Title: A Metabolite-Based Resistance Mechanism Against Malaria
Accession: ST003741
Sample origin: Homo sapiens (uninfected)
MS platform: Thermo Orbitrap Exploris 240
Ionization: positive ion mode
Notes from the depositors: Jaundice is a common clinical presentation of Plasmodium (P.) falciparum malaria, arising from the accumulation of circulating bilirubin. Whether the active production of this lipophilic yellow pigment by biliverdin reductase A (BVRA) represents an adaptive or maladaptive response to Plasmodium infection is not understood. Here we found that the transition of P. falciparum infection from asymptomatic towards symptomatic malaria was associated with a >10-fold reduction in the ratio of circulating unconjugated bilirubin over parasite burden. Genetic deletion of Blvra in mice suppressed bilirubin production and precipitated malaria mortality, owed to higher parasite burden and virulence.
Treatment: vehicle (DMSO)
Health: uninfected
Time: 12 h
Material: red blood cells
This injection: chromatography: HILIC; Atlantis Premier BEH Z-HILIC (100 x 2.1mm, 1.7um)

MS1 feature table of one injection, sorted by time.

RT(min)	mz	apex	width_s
14.85	893.5277	1.5e5	22
14.85	839.3870	1.4e5	17
14.85	893.9952	1.2e5	8
14.85	800.2609	9.8e4	10
14.85	723.4780	8.8e4	9
14.87	846.7742	2.3e5	9
14.87	893.4110	1.7e5	32
14.87	850.5591	1.5e5	17
14.87	888.3500	1.4e5	14
14.87	799.8906	1.3e5	9
14.87	886.4667	1.3e5	9
14.87	838.4424	1.2e5	17
14.87	847.9969	1.2e5	9
14.87	799.8393	1.2e5	8
14.87	849.1651	1.2e5	10
14.87	837.1629	1.2e5	14
14.87	756.4990	1.1e5	13
14.87	795.2620	1.1e5	12
14.87	885.6306	1.1e5	8
14.87	98.9810	6.4e4	7
14.88	171.1489	2.8e5	498
14.88	896.8198	1.7e5	7
14.88	802.1545	1.2e5	15
14.88	804.7897	1.1e5	10
14.88	794.4731	1.1e5	23
14.88	844.9401	9.3e4	6
14.90	885.5788	1.3e5	23
14.90	845.3301	9.7e4	6
14.90	846.1630	8.6e4	6
14.91	839.1648	1.6e5	18
14.91	799.7353	1.5e5	33
14.91	887.1724	1.4e5	33
14.91	844.6622	1.2e5	7
14.91	779.3351	1.2e5	7
14.91	210.1096	1.2e5	71
14.91	760.1480	1.1e5	17
14.91	795.9458	1.0e5	12
14.91	845.4959	9.4e4	6
14.91	837.0536	8.4e4	7
14.91	287.0803	7.5e4	130
